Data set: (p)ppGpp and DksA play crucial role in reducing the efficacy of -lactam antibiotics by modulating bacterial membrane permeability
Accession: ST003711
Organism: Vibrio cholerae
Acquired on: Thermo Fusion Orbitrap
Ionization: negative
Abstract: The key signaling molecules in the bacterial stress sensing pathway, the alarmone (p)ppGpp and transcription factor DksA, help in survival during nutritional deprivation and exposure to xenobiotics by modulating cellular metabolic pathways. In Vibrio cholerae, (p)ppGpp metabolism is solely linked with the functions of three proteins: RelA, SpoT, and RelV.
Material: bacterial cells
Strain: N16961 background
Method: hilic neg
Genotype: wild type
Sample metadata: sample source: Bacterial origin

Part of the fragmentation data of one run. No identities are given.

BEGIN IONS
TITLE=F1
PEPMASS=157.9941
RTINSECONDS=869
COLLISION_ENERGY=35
52.930 2
59.013 100
60.017 30
111.004 2
111.098 2
END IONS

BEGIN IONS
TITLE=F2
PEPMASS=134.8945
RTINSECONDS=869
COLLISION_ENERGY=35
59.013 64
99.925 35
109.929 29
134.894 100
END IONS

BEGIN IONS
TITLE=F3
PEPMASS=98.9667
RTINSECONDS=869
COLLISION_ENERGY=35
51.164 25
59.013 49
60.993 100
77.088 25
82.186 25
90.511 27
93.390 26
END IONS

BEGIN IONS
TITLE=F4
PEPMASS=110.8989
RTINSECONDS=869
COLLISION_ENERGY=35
51.264 82
53.153 100
62.383 84
65.177 89
83.750 84
93.453 97
99.791 87
END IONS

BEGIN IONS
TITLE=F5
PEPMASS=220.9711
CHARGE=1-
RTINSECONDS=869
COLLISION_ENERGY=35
59.013 100
67.932 26
106.069 27
142.093 29
148.052 46
166.983 36
193.901 37
END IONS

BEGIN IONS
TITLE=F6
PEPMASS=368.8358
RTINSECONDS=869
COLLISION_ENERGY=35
59.013 100
71.963 65
96.919 69
114.015 85
149.997 89
190.937 68
201.040 87
272.746 75
313.065 81
END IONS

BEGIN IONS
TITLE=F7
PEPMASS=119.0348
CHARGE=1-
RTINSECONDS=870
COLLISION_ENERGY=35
59.014 100
END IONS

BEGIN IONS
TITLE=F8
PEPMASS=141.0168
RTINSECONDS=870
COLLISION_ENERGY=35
59.013 100
78.918 1
END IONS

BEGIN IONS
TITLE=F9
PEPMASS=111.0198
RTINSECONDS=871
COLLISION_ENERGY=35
57.913 51
71.968 53
85.071 44
111.020 100
END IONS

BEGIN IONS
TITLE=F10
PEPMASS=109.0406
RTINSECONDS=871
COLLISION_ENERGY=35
63.143 96
70.090 92
73.186 99
80.807 90
100.486 100
102.419 88
END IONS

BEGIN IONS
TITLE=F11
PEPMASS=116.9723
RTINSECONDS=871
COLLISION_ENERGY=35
52.582 24
59.013 100
60.377 23
71.310 29
71.399 25
88.043 26
97.200 24
99.925 45
105.169 26
END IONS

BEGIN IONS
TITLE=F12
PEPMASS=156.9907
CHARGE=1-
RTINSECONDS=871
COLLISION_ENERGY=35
59.014 100
END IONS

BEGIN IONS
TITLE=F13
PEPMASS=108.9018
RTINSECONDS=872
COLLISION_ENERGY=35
56.559 60
67.030 100
75.751 54
90.675 65
102.623 62
END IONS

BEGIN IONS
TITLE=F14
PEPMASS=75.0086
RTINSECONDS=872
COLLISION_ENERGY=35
54.829 30
56.112 30
56.354 29
61.286 29
68.740 25
75.008 100
END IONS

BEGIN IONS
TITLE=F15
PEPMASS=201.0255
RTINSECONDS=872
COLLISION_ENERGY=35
59.013 100
60.960 16
88.034 12
91.899 14
101.030 15
172.905 13
END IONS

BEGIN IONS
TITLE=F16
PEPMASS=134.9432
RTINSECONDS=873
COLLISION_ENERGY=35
57.907 56
59.013 71
66.080 60
71.073 52
99.925 100
END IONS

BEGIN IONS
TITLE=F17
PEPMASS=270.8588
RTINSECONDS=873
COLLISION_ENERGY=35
55.636 79
59.013 100
76.676 71
83.796 68
92.074 75
115.473 71
159.246 70
160.384 72
217.371 92
263.978 77
END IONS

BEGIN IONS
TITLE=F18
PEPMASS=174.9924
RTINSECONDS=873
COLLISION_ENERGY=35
59.013 100
88.978 21
150.009 27
150.016 29
END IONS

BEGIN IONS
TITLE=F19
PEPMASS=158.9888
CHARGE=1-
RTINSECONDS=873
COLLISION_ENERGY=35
59.013 100
61.018 4
107.099 2
145.164 2
END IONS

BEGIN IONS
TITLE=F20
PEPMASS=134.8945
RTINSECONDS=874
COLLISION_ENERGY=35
59.013 50
92.025 28
99.925 38
107.036 33
133.071 26
134.894 100
END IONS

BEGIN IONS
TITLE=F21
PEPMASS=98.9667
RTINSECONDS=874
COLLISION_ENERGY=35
50.245 22
52.986 25
59.013 36
59.217 19
60.993 100
71.431 19
END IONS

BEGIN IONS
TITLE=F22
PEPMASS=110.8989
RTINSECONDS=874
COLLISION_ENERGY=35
50.497 86
55.657 91
83.582 100
92.029 92
105.234 92
END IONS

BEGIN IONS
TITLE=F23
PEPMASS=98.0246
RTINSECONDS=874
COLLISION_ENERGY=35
61.443 90
70.515 98
72.459 86
83.751 95
98.024 100
END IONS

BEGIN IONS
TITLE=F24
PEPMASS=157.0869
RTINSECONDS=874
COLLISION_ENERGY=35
59.014 100
END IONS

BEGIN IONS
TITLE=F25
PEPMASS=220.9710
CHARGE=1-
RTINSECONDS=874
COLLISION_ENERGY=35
59.013 100
114.088 52
165.851 44
166.983 66
187.806 45
205.122 66
216.069 47
END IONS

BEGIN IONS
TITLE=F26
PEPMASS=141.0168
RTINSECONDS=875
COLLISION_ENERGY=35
59.014 100
78.918 1
END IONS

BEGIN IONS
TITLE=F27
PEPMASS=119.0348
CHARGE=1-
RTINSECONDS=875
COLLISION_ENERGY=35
59.014 100
END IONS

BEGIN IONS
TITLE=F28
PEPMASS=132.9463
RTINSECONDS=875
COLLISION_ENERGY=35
50.076 20
50.480 19
58.522 19
59.014 100
68.808 19
85.756 19
92.787 16
93.142 15
END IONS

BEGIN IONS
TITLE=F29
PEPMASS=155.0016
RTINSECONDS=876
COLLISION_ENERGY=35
59.014 100
76.970 2
END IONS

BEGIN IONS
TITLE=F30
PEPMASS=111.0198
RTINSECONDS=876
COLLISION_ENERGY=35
58.018 85
61.103 100
111.019 90
END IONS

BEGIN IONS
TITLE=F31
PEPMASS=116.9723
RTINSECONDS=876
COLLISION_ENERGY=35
59.013 100
73.029 44
99.925 37
END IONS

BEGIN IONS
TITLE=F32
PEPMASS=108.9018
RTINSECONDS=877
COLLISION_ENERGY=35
52.883 84
69.633 89
78.888 82
80.489 100
83.424 91
103.289 84
END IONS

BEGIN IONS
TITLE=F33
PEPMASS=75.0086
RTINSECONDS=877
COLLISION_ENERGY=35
66.049 36
75.008 100
END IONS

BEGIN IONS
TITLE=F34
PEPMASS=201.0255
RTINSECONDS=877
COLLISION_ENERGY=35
53.901 11
59.014 100
84.885 11
125.922 12
END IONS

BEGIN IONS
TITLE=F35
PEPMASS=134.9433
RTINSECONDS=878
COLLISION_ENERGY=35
59.013 56
99.925 100
END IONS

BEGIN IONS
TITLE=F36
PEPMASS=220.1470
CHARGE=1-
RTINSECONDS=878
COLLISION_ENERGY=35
148.053 19
166.983 27
205.123 39
220.147 100
END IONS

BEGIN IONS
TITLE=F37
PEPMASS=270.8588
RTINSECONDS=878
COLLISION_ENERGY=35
77.946 93
121.886 99
162.809 100
END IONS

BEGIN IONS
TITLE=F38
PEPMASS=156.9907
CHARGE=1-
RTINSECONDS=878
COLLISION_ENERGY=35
59.014 100
END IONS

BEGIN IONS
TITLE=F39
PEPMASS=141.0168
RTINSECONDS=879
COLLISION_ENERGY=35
59.014 100
78.918 1
END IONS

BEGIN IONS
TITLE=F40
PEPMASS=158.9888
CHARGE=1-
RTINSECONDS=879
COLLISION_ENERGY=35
59.014 100
60.017 2
61.018 5
149.880 2
END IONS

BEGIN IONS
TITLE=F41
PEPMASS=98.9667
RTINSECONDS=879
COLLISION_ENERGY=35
53.099 23
56.638 24
60.993 100
66.769 24
79.777 28
93.167 23
END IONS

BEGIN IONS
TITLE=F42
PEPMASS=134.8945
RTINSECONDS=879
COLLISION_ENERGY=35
59.013 64
75.902 21
85.056 21
99.925 43
134.894 100
END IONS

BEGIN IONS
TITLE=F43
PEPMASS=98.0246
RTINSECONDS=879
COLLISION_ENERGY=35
51.492 86
53.220 79
62.078 83
81.228 93
96.521 84
98.024 100
END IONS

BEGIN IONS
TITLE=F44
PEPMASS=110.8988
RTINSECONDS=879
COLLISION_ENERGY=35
50.283 90
54.240 92
66.195 81
80.592 86
82.765 100
87.238 84
99.652 87
101.776 79
END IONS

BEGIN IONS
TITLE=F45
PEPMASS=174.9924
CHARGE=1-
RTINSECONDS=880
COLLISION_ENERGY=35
56.948 19
59.014 100
77.067 20
147.017 20
END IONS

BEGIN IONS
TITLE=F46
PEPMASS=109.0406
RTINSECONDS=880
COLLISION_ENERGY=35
50.550 76
56.394 80
57.303 81
74.742 100
87.388 86
105.223 85
109.040 81
END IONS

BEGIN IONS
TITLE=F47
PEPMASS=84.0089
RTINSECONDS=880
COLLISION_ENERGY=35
51.138 84
51.474 87
54.576 100
56.567 93
62.768 97
72.878 90
76.188 91
END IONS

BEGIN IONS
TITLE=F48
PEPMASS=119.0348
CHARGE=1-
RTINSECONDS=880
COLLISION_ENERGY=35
59.014 100
END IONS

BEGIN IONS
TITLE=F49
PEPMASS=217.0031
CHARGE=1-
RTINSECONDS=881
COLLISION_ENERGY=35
59.014 100
100.085 4
174.992 20
178.181 4
END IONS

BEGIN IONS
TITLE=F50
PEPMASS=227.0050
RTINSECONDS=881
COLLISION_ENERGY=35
59.014 100
70.945 4
148.972 13
166.983 21
END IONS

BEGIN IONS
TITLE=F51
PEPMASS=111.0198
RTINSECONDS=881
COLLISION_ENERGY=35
54.968 72
58.074 62
65.998 64
98.941 66
111.020 100
END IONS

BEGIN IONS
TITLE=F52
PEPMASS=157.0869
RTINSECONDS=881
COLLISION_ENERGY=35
59.014 100
END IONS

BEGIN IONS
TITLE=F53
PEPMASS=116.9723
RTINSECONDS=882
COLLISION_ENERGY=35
59.013 100
73.029 47
75.008 40
99.925 33
END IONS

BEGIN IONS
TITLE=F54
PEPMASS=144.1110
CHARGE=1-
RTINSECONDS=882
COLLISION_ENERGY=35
61.988 100
79.003 65
98.046 71
99.925 65
144.111 72
END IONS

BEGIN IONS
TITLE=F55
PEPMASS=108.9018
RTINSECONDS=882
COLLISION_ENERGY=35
76.098 100
78.057 92
END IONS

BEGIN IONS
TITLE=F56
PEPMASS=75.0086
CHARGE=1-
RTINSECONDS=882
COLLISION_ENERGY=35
50.989 31
62.950 30
64.069 31
73.086 31
75.008 100
END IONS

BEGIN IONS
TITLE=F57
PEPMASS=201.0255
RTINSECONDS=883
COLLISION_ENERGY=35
54.716 11
56.205 11
59.014 100
83.787 11
94.988 10
125.435 12
128.260 11
132.380 12
END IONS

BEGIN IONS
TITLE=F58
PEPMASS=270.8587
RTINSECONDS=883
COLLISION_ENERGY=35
59.013 100
74.090 65
79.904 59
147.004 81
157.156 63
265.090 62
END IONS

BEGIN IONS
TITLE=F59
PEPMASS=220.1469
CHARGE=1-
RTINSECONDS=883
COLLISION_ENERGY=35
59.013 14
146.841 9
148.053 16
203.174 10
205.123 81
207.843 11
220.146 100
END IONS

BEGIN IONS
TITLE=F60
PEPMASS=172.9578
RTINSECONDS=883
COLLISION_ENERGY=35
58.974 23
58.994 25
78.010 27
154.947 100
END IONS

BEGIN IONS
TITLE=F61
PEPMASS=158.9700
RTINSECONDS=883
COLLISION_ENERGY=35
59.014 100
61.018 5
114.074 2
149.972 2
149.997 2
150.009 2
END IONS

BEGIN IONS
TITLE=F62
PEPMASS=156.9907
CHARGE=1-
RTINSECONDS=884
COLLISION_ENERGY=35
59.014 100
END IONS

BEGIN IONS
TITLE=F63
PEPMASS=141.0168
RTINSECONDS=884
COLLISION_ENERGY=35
59.014 100
78.918 2
END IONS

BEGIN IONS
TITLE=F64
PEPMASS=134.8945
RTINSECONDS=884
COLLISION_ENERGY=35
59.013 44
72.096 17
99.925 34
116.040 18
134.894 100
END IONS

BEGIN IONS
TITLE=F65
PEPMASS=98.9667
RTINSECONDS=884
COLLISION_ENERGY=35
51.689 22
55.690 24
57.850 26
58.860 25
59.013 24
60.993 100
70.776 21
88.374 22
92.750 22
END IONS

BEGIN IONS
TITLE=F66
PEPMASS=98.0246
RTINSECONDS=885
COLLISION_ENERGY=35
58.108 52
73.169 59
76.934 59
96.513 71
98.024 100
END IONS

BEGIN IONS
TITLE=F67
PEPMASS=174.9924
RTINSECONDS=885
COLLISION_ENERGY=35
57.021 15
58.987 17
59.013 100
107.004 16
133.085 18
END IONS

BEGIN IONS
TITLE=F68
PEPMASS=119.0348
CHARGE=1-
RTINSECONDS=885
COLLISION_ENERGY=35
59.014 100
END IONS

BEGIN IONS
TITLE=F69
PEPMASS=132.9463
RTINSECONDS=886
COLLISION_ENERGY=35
59.013 100
59.976 21
71.013 28
104.986 18
END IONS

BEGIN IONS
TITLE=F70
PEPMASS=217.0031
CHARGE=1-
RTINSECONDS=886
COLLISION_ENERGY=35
54.946 5
59.013 100
137.053 6
174.992 25
217.003 8
END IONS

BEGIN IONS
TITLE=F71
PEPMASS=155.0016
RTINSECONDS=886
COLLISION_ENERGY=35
59.014 100
68.014 1
76.970 2
END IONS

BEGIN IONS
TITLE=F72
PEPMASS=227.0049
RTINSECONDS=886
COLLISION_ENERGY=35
59.014 100
112.147 4
148.972 6
166.983 24
END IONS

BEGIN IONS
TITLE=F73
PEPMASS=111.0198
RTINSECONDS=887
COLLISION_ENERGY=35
62.365 64
65.434 64
111.019 100
END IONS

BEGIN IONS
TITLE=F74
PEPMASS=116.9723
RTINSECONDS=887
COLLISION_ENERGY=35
57.964 27
59.013 100
65.095 28
73.029 66
95.102 34
99.925 65
END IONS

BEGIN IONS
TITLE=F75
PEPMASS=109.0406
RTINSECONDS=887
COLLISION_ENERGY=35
53.354 91
67.774 92
77.533 92
85.481 81
86.174 99
96.148 100
101.468 92
END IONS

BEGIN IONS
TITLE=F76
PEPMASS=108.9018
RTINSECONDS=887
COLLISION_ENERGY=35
57.534 62
63.726 64
67.030 100
67.441 63
104.958 66
107.066 75
END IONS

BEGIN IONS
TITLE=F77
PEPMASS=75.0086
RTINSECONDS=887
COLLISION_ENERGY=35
50.643 29
61.881 22
67.110 24
70.795 25
70.838 25
75.008 100
END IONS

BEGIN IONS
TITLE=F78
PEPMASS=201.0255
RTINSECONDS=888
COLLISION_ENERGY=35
59.014 100
63.783 14
65.609 16
78.501 18
88.949 14
138.111 13
168.474 15
173.544 46
END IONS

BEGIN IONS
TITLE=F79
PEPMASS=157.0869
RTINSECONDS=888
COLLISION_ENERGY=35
59.014 100
END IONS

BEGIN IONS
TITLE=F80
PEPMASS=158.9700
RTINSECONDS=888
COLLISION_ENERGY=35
59.014 100
60.017 3
61.018 6
93.969 1
104.111 2
106.960 2
152.173 2
END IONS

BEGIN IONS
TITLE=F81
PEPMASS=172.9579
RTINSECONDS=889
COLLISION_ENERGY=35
51.702 38
63.738 40
85.799 41
92.586 42
95.787 43
106.873 41
111.768 45
115.519 37
127.260 39
154.947 100
END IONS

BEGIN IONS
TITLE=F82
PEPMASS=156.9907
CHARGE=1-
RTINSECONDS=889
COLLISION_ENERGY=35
59.014 100
END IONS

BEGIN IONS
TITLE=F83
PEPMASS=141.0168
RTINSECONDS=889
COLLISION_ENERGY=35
59.014 100
END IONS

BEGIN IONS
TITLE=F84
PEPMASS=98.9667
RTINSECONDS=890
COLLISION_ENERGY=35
57.618 36
59.013 53
60.993 100
68.768 35
76.020 33
82.410 35
END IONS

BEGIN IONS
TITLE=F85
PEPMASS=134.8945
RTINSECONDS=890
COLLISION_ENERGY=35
59.013 58
64.095 27
74.989 22
99.925 50
106.975 26
132.944 26
134.894 100
END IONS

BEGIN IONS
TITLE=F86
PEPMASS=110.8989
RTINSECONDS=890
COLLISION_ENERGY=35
53.079 71
80.106 75
109.141 100
END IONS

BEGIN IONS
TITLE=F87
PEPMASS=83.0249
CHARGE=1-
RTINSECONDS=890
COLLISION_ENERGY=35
50.899 49
52.026 45
65.998 54
83.025 100
END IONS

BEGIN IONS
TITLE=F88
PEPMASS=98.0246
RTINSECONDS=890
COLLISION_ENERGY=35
57.236 61
60.993 100
70.695 58
80.744 74
91.481 58
END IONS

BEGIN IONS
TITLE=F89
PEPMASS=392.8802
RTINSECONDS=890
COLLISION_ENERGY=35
59.013 100
87.886 24
87.915 22
115.128 23
124.120 27
156.990 28
257.233 25
272.108 24
END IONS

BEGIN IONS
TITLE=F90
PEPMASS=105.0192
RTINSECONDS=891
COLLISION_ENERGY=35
59.014 100
END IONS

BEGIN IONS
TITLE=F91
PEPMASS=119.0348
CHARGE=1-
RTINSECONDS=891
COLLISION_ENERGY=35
59.014 100
END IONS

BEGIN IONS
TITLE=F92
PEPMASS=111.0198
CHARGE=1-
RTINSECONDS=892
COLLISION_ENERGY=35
58.481 49
63.590 53
81.888 46
87.410 52
102.190 53
111.020 100
END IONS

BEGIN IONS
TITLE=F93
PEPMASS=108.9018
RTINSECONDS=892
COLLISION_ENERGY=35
57.843 78
62.609 70
63.829 81
78.060 68
83.508 70
98.689 77
100.440 100
103.400 79
END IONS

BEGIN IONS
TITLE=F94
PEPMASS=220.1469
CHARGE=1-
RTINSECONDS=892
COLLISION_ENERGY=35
58.907 22
59.013 26
107.979 25
109.984 25
148.052 46
149.999 28
150.012 31
176.040 22
205.123 54
220.146 100
END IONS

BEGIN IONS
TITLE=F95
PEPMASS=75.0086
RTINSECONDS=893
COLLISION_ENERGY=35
51.052 30
55.474 24
57.846 29
65.260 26
75.008 100
END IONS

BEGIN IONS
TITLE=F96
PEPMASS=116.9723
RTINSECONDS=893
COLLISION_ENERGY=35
52.409 20
59.013 100
62.407 21
62.455 20
80.901 21
87.459 23
98.484 22
99.925 44
103.640 25
END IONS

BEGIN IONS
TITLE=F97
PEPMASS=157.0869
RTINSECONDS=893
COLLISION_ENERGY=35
59.014 100
END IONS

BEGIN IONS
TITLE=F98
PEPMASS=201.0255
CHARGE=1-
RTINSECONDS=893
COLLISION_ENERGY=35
59.013 100
63.127 13
63.348 12
71.881 12
76.695 15
95.280 12
104.698 13
122.490 17
191.586 14
END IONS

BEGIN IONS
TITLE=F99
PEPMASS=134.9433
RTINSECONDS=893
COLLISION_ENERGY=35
59.013 100
99.925 66
101.893 38
END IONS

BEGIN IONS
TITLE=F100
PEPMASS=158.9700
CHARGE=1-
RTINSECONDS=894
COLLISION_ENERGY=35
59.014 100
60.017 2
61.018 5
77.082 2
114.871 2
END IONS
